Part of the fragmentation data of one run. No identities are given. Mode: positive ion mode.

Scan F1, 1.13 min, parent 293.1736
<pre>
- 70.033	4
- 82.035	5
- 84.016	3
- 84.051	3
- 91.025	3
- 95.021	3
- 100.048	3
- 105.006	100
- 106.009	7
- 108.053	4
- 115.060	5
- 116.044	3
- 119.023	25
- 120.057	6
- 122.034	5
- 132.059	4
- 136.051	3
- 144.057	32
- 145.061	4
- 154.065	4
- 162.033	7
- 164.997	18
- 172.092	3
- 188.088	10
- 190.104	9
- 216.085	3
- 234.098	5
- 293.173	55
</pre>

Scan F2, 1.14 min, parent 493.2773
<pre>
- 144.058	5
- 146.037	13
- 147.040	1
- 170.040	1
- 188.051	100
- 189.054	13
- 247.128	23
- 248.133	4
</pre>

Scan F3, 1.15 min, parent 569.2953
<pre>
- 144.057	3
- 146.037	6
- 188.051	100
- 189.055	13
- 190.057	1
- 247.129	44
- 248.131	7
</pre>

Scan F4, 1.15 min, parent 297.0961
<pre>
- 70.034	10
- 82.035	3
- 100.048	22
- 105.043	3
- 109.001	4
- 110.045	4
- 115.060	27
- 116.045	16
- 120.055	6
- 136.040	3
- 136.049	4
- 136.999	4
- 144.057	14
- 160.074	5
- 164.013	3
- 164.997	100
- 166.000	7
- 171.085	4
- 172.092	3
- 182.023	4
- 182.075	3
- 195.087	5
- 200.125	6
- 224.126	4
- 226.141	4
- 278.161	3
- 280.068	5
- 280.176	4
</pre>

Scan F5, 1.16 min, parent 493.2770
<pre>
- 118.039	1
- 144.057	6
- 146.037	13
- 147.040	2
- 188.051	100
- 189.054	12
- 246.155	1
- 247.129	25
- 248.132	5
</pre>

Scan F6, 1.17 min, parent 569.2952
<pre>
- 144.057	3
- 146.037	8
- 188.051	100
- 189.055	15
- 247.129	39
- 248.132	8
</pre>

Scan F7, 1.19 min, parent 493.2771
<pre>
- 118.038	1
- 144.057	6
- 146.037	13
- 147.041	1
- 188.051	100
- 189.054	15
- 190.056	1
- 246.155	2
- 247.129	26
- 248.132	5
</pre>

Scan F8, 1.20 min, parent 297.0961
<pre>
- 70.033	10
- 82.035	5
- 86.067	4
- 100.048	25
- 107.022	5
- 110.043	3
- 115.060	33
- 116.044	16
- 120.057	4
- 133.077	2
- 136.052	4
- 136.999	3
- 144.057	10
- 145.064	3
- 154.065	3
- 160.075	4
- 164.997	100
- 166.001	6
- 171.084	7
- 172.092	3
- 182.024	4
- 196.091	2
- 200.124	7
- 224.126	5
- 226.143	4
- 278.161	3
- 280.068	5
- 280.177	3
</pre>

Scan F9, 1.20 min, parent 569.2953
<pre>
- 144.057	3
- 146.037	8
- 147.042	1
- 188.051	100
- 189.055	12
- 190.058	1
- 247.128	40
- 248.133	7
</pre>

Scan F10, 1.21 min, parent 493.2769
<pre>
- 144.057	4
- 146.037	13
- 170.039	1
- 188.051	100
- 189.055	15
- 246.155	1
- 247.129	25
- 248.132	4
</pre>

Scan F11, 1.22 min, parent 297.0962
<pre>
- 70.034	10
- 82.035	10
- 97.046	3
- 100.048	28
- 105.042	3
- 107.022	5
- 109.002	5
- 115.061	34
- 116.045	21
- 120.054	5
- 136.051	4
- 136.999	4
- 140.048	3
- 144.057	13
- 154.063	3
- 160.075	3
- 161.075	4
- 164.997	100
- 166.001	7
- 171.083	3
- 172.090	3
- 182.025	4
- 195.087	4
- 200.126	8
- 224.126	3
- 278.163	6
- 280.068	5
- 280.178	4
</pre>

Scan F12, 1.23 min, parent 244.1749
<pre>
- 81.040	1
- 84.999	3
- 91.025	2
- 109.038	1
- 115.028	4
- 117.043	4
- 118.039	45
- 119.043	2
- 142.042	8
- 143.049	13
- 144.057	33
- 145.061	1
- 146.037	100
- 147.040	3
- 155.038	2
- 160.054	1
- 170.039	14
- 188.051	38
- 189.054	1
</pre>

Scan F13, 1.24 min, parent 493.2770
<pre>
- 144.057	5
- 146.037	12
- 170.039	1
- 188.051	100
- 189.055	14
- 190.058	1
- 246.154	1
- 247.129	23
- 248.131	4
</pre>

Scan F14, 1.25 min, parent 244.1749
<pre>
- 84.999	2
- 91.025	2
- 109.037	1
- 115.028	4
- 117.043	3
- 118.039	44
- 119.043	2
- 142.042	7
- 143.050	13
- 144.022	1
- 144.057	30
- 145.061	1
- 146.037	100
- 147.040	3
- 155.038	2
- 160.054	2
- 170.039	14
- 188.051	38
- 189.055	1
</pre>

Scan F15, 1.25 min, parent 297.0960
<pre>
- 70.033	9
- 82.035	7
- 100.047	25
- 107.021	4
- 109.001	4
- 114.066	3
- 115.060	32
- 116.045	17
- 120.057	3
- 133.074	3
- 136.042	2
- 136.999	5
- 144.056	10
- 160.073	2
- 161.075	2
- 164.997	100
- 166.001	5
- 171.084	5
- 172.090	3
- 182.023	4
- 195.083	3
- 200.125	5
- 224.128	3
- 226.141	3
- 262.164	3
- 278.159	5
- 280.070	4
- 280.176	4
</pre>

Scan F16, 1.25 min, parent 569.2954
<pre>
- 144.058	3
- 146.037	8
- 188.051	100
- 189.054	13
- 190.057	2
- 247.129	46
- 248.132	8
</pre>

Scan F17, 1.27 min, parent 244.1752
<pre>
- 84.999	2
- 91.026	2
- 109.038	1
- 115.028	4
- 117.043	3
- 118.039	45
- 119.043	2
- 142.042	7
- 143.049	14
- 144.021	1
- 144.057	31
- 145.061	1
- 146.037	100
- 147.041	4
- 155.038	2
- 160.054	2
- 170.039	13
- 188.051	39
- 189.055	1
</pre>

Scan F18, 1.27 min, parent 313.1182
<pre>
- 83.019	12
- 100.047	8
- 110.045	87
- 111.048	6
- 130.040	100
- 131.044	10
- 140.048	10
- 144.058	11
- 156.054	65
- 157.060	8
- 158.039	9
- 166.063	5
- 171.084	20
- 172.090	7
- 195.078	5
- 198.106	6
- 200.125	22
- 222.086	49
- 223.089	8
- 226.141	11
- 236.114	7
- 237.123	40
- 238.127	10
- 239.137	8
- 250.084	8
- 267.109	7
- 268.166	13
- 269.170	6
</pre>

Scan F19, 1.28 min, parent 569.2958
<pre>
- 118.040	1
- 144.058	2
- 146.037	7
- 188.051	100
- 189.055	14
- 190.058	1
- 247.129	41
- 248.132	5
- 269.111	1
</pre>

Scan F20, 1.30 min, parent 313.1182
<pre>
- 83.019	10
- 100.049	8
- 110.045	88
- 124.981	5
- 130.041	100
- 131.043	8
- 140.046	11
- 144.056	8
- 156.054	71
- 157.058	5
- 158.037	6
- 166.066	5
- 171.084	13
- 172.091	9
- 195.073	6
- 198.097	6
- 200.124	16
- 222.086	45
- 223.088	8
- 226.142	10
- 236.114	7
- 237.122	37
- 238.124	9
- 239.139	6
- 250.083	10
- 267.107	7
- 268.166	15
- 313.118	5
</pre>

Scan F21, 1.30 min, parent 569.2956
<pre>
- 144.057	3
- 146.037	10
- 188.051	100
- 189.055	12
- 210.035	1
- 247.129	42
- 248.132	8
- 269.114	1
</pre>

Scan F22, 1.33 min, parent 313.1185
<pre>
- 83.019	8
- 95.032	5
- 100.048	7
- 110.044	82
- 124.981	5
- 130.040	100
- 131.044	8
- 140.047	10
- 144.058	6
- 156.054	71
- 157.060	5
- 158.037	8
- 164.999	4
- 166.064	6
- 171.084	6
- 195.073	5
- 198.096	6
- 200.126	11
- 222.086	44
- 225.120	5
- 236.112	8
- 237.123	20
- 239.139	5
- 250.084	7
- 251.139	5
- 267.110	10
- 268.167	11
- 313.120	5
</pre>

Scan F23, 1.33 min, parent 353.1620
<pre>
- 84.051	28
- 86.067	4
- 120.056	5
- 130.061	72
- 131.065	6
- 140.046	3
- 144.057	9
- 144.114	7
- 146.984	5
- 154.064	7
- 161.073	3
- 163.017	7
- 164.013	5
- 164.997	47
- 166.001	6
- 166.068	4
- 168.974	8
- 182.061	3
- 185.076	3
- 189.140	100
- 190.143	5
- 232.080	4
- 236.114	3
- 248.075	3
- 308.185	4
- 335.152	11
- 351.181	5
- 353.160	84
</pre>

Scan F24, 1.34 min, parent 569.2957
<pre>
- 144.057	3
- 146.037	9
- 147.041	1
- 170.039	1
- 188.051	100
- 189.055	16
- 210.036	1
- 247.128	44
- 248.132	9
- 269.111	2
</pre>

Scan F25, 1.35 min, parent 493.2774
<pre>
- 118.039	1
- 144.058	3
- 146.037	13
- 147.041	1
- 188.051	100
- 189.055	13
- 247.129	24
- 248.132	5
</pre>

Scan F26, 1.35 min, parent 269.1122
<pre>
- 82.036	17
- 105.043	12
- 107.022	14
- 108.054	19
- 110.045	18
- 114.067	19
- 127.008	13
- 135.093	9
- 136.038	30
- 137.022	17
- 137.050	8
- 145.065	9
- 146.039	11
- 152.048	15
- 153.050	9
- 156.056	9
- 172.093	9
- 180.080	9
- 182.038	100
- 183.039	10
- 196.094	13
- 200.091	13
- 210.035	33
- 222.084	8
- 236.121	11
- 250.127	8
- 267.158	9
- 269.110	9
</pre>

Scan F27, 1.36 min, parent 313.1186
<pre>
- 83.019	7
- 95.032	5
- 100.047	5
- 110.044	100
- 124.980	5
- 130.041	89
- 131.043	6
- 140.048	8
- 144.057	5
- 156.055	91
- 157.059	5
- 158.038	9
- 164.997	6
- 166.064	6
- 170.074	5
- 171.083	7
- 172.090	5
- 195.073	5
- 200.125	12
- 222.086	50
- 226.140	6
- 236.113	7
- 237.123	17
- 250.081	6
- 267.111	9
- 268.166	8
- 273.184	5
- 313.119	6
</pre>

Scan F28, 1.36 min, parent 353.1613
<pre>
- 72.049	3
- 84.051	27
- 86.067	6
- 110.045	5
- 120.055	5
- 130.061	63
- 131.064	4
- 140.046	3
- 144.057	5
- 144.114	6
- 145.148	3
- 152.996	3
- 154.067	3
- 163.016	4
- 164.997	49
- 166.001	4
- 166.067	3
- 168.974	8
- 185.074	3
- 189.141	85
- 190.144	8
- 232.080	5
- 248.075	3
- 276.074	3
- 294.085	5
- 335.148	11
- 351.188	4
- 353.162	100
</pre>

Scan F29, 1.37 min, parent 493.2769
<pre>
- 118.039	1
- 144.058	3
- 146.037	13
- 147.041	2
- 170.039	1
- 188.051	100
- 189.054	14
- 190.058	1
- 246.154	1
- 247.129	23
- 248.132	4
</pre>

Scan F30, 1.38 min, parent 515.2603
<pre>
- 116.045	3
- 129.076	1
- 141.080	1
- 143.093	1
- 146.038	2
- 169.076	2
- 171.093	3
- 172.094	1
- 182.038	45
- 183.041	6
- 187.088	1
- 188.051	16
- 189.053	2
- 201.106	2
- 210.035	98
- 211.038	13
- 212.042	1
- 217.101	2
- 229.100	1
- 247.128	7
- 266.125	1
- 269.112	100
- 270.115	15
- 271.121	2
- 284.147	1
- 515.264	1
</pre>

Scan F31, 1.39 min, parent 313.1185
<pre>
- 83.019	5
- 95.032	6
- 100.048	8
- 110.045	89
- 114.065	11
- 124.979	6
- 130.041	100
- 131.044	11
- 140.046	10
- 156.055	77
- 157.057	5
- 158.038	9
- 164.998	6
- 166.065	5
- 171.084	10
- 195.073	6
- 198.101	8
- 200.125	11
- 222.085	45
- 223.088	6
- 226.142	7
- 236.113	9
- 237.123	14
- 238.125	6
- 250.083	6
- 267.112	11
- 268.166	4
- 313.122	8
</pre>

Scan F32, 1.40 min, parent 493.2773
<pre>
- 118.039	1
- 144.057	3
- 146.037	13
- 147.040	1
- 170.039	1
- 188.051	100
- 189.055	14
- 190.057	1
- 247.129	23
- 248.132	4
</pre>

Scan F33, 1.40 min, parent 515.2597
<pre>
- 116.045	1
- 143.094	2
- 144.059	1
- 146.037	2
- 169.076	3
- 171.091	1
- 182.038	45
- 183.041	5
- 187.089	1
- 188.052	13
- 189.052	1
- 210.035	100
- 211.037	15
- 247.127	4
- 269.112	96
- 270.116	17
- 271.120	2
</pre>

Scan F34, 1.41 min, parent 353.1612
<pre>
- 84.051	27
- 86.067	15
- 104.081	4
- 120.055	4
- 130.061	79
- 131.064	5
- 136.053	3
- 140.048	4
- 144.058	5
- 144.116	5
- 145.076	4
- 145.146	4
- 146.985	3
- 154.064	3
- 158.073	3
- 163.018	10
- 164.997	55
- 166.065	5
- 168.975	11
- 180.079	3
- 189.140	100
- 190.144	9
- 232.080	6
- 248.076	3
- 308.185	4
- 335.150	13
- 351.183	6
- 353.161	100
</pre>

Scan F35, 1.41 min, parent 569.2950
<pre>
- 144.058	2
- 146.037	9
- 188.051	100
- 189.054	14
- 210.033	1
- 247.129	45
- 248.132	7
- 269.112	1
</pre>

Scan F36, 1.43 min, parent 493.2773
<pre>
- 118.040	1
- 144.058	3
- 146.037	13
- 147.040	1
- 188.051	100
- 189.055	14
- 190.058	1
- 247.129	26
- 248.132	4
</pre>

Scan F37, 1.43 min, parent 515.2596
<pre>
- 116.045	1
- 141.077	1
- 143.094	1
- 146.036	2
- 169.076	2
- 171.093	2
- 182.038	44
- 183.041	5
- 188.052	11
- 189.055	1
- 201.106	1
- 210.035	100
- 211.039	13
- 247.128	4
- 269.112	93
- 270.114	18
- 271.119	1
- 515.258	1
</pre>

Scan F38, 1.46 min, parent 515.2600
<pre>
- 116.046	1
- 141.078	1
- 143.095	2
- 146.038	1
- 169.076	1
- 171.092	1
- 182.038	40
- 183.041	6
- 188.052	9
- 210.035	100
- 211.038	13
- 247.128	3
- 269.112	93
- 270.115	15
- 271.118	2
</pre>

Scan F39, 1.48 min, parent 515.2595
<pre>
- 116.044	1
- 141.077	1
- 143.093	1
- 146.037	1
- 169.076	2
- 171.091	2
- 182.038	41
- 183.040	5
- 188.051	9
- 189.054	1
- 200.050	1
- 210.035	100
- 211.038	12
- 247.130	3
- 269.112	92
- 270.115	16
- 271.118	2
</pre>

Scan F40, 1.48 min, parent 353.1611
<pre>
- 84.051	27
- 86.066	5
- 110.045	5
- 110.069	3
- 120.055	4
- 130.062	75
- 131.064	6
- 140.046	3
- 144.115	10
- 145.146	3
- 146.001	4
- 146.985	9
- 152.995	4
- 154.064	4
- 164.997	59
- 166.000	5
- 166.064	4
- 168.975	6
- 182.024	5
- 189.140	74
- 190.144	5
- 232.080	5
- 236.110	3
- 248.078	3
- 294.081	3
- 335.151	18
- 351.183	4
- 353.162	100
</pre>

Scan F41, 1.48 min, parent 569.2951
<pre>
- 118.037	1
- 144.058	3
- 146.037	6
- 188.051	100
- 189.054	12
- 210.035	2
- 247.129	45
- 248.132	7
- 269.114	2
</pre>

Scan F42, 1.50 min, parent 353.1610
<pre>
- 84.051	35
- 86.067	7
- 104.079	6
- 110.045	4
- 120.055	3
- 130.062	71
- 131.065	6
- 138.033	3
- 144.115	11
- 145.079	3
- 145.146	3
- 146.984	7
- 154.064	4
- 156.056	3
- 163.018	5
- 164.013	3
- 164.997	49
- 166.001	5
- 166.064	5
- 168.975	5
- 170.058	3
- 189.140	94
- 190.144	10
- 232.077	7
- 294.082	3
- 308.184	3
- 335.150	22
- 353.161	100
</pre>

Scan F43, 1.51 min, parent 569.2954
<pre>
- 144.057	3
- 146.037	9
- 147.040	1
- 182.040	2
- 188.051	100
- 189.054	13
- 210.035	3
- 247.129	44
- 248.134	9
- 269.110	2
- 270.115	1
</pre>

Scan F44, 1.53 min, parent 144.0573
<pre>
- 65.005	3
- 77.008	4
- 89.009	15
- 90.018	11
- 91.025	63
- 92.029	1
- 101.007	2
- 102.017	2
- 103.027	2
- 104.022	3
- 113.002	6
- 115.028	100
- 116.030	17
- 117.032	72
- 118.039	25
- 126.022	2
- 127.030	7
- 128.028	10
- 129.035	6
- 134.036	1
- 140.024	2
- 141.035	7
- 142.041	32
- 144.057	84
</pre>

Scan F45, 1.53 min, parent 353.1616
<pre>
- 84.051	35
- 86.067	13
- 96.052	3
- 104.079	4
- 110.045	8
- 120.056	5
- 130.061	85
- 131.064	5
- 144.058	3
- 144.115	11
- 145.146	3
- 146.985	6
- 152.995	3
- 154.066	4
- 156.060	5
- 164.997	56
- 166.001	6
- 168.974	4
- 182.026	4
- 189.140	100
- 190.143	9
- 230.064	3
- 232.080	7
- 236.110	4
- 248.075	3
- 335.149	22
- 351.185	4
- 353.161	92
</pre>

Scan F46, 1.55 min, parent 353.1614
<pre>
- 84.051	37
- 86.068	6
- 110.044	3
- 120.055	4
- 130.062	81
- 131.064	5
- 140.048	3
- 143.062	3
- 144.114	8
- 145.148	4
- 146.985	4
- 154.064	3
- 156.055	3
- 163.020	5
- 164.997	57
- 166.065	3
- 174.079	3
- 182.027	4
- 189.141	93
- 190.143	7
- 232.080	4
- 236.114	4
- 276.072	4
- 294.084	3
- 308.185	3
- 335.150	15
- 351.183	4
- 353.161	100
</pre>

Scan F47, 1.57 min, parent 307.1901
<pre>
- 91.026	7
- 105.043	2
- 114.065	3
- 118.040	3
- 119.023	100
- 120.027	7
- 120.054	2
- 121.040	1
- 130.042	2
- 132.058	1
- 136.051	3
- 144.057	15
- 145.060	3
- 146.038	2
- 150.069	2
- 156.059	2
- 160.056	2
- 171.081	2
- 172.089	1
- 186.107	2
- 188.051	4
- 195.092	1
- 204.121	6
- 224.098	3
- 230.102	2
- 248.112	5
- 305.142	3
- 307.190	47
</pre>

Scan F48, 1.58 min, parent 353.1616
<pre>
- 84.051	30
- 86.066	10
- 110.044	3
- 122.073	2
- 130.062	78
- 131.062	4
- 144.116	7
- 145.148	4
- 146.984	2
- 152.995	3
- 154.064	5
- 156.053	3
- 163.019	3
- 164.997	45
- 166.000	4
- 167.015	3
- 182.099	2
- 183.092	2
- 189.141	94
- 190.145	9
- 224.128	2
- 232.085	5
- 236.111	4
- 250.092	6
- 276.077	3
- 335.150	6
- 351.178	5
- 353.161	100
</pre>

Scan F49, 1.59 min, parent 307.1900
<pre>
- 84.052	2
- 91.026	6
- 100.050	2
- 110.042	2
- 114.064	3
- 118.039	2
- 119.023	100
- 120.026	9
- 120.058	2
- 121.038	3
- 136.050	4
- 144.058	14
- 144.114	2
- 145.062	2
- 148.051	2
- 156.059	2
- 161.072	2
- 168.082	2
- 185.083	2
- 188.054	2
- 192.121	2
- 202.104	2
- 204.122	6
- 230.101	2
- 248.113	3
- 263.197	2
- 305.148	2
- 307.190	42
</pre>

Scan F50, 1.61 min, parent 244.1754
<pre>
- 79.024	9
- 81.040	19
- 84.999	34
- 91.025	3
- 93.041	3
- 95.031	2
- 97.038	3
- 105.042	5
- 109.038	19
- 110.044	3
- 115.028	4
- 117.043	6
- 118.039	48
- 119.045	3
- 119.060	3
- 132.057	2
- 134.073	4
- 136.038	4
- 142.041	8
- 143.049	15
- 144.058	33
- 146.037	100
- 147.040	5
- 160.055	3
- 170.039	15
- 188.051	40
- 208.152	2
- 226.164	3
</pre>

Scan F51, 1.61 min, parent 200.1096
<pre>
- 79.025	7
- 81.039	6
- 91.025	7
- 93.041	4
- 95.021	8
- 105.042	5
- 107.021	9
- 107.059	4
- 115.029	3
- 119.059	12
- 128.038	4
- 129.045	3
- 130.041	36
- 131.044	5
- 143.049	6
- 144.057	8
- 145.065	5
- 147.058	7
- 156.058	6
- 158.077	5
- 167.051	3
- 170.071	5
- 171.071	23
- 172.071	4
- 182.077	4
- 185.087	7
- 186.096	100
- 187.098	9
</pre>

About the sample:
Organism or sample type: Chalciporus piperatus
Mass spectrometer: impact HD
Sample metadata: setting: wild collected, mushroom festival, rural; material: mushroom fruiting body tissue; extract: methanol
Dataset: Mount Pisgah Mushrooms 2019 Samples
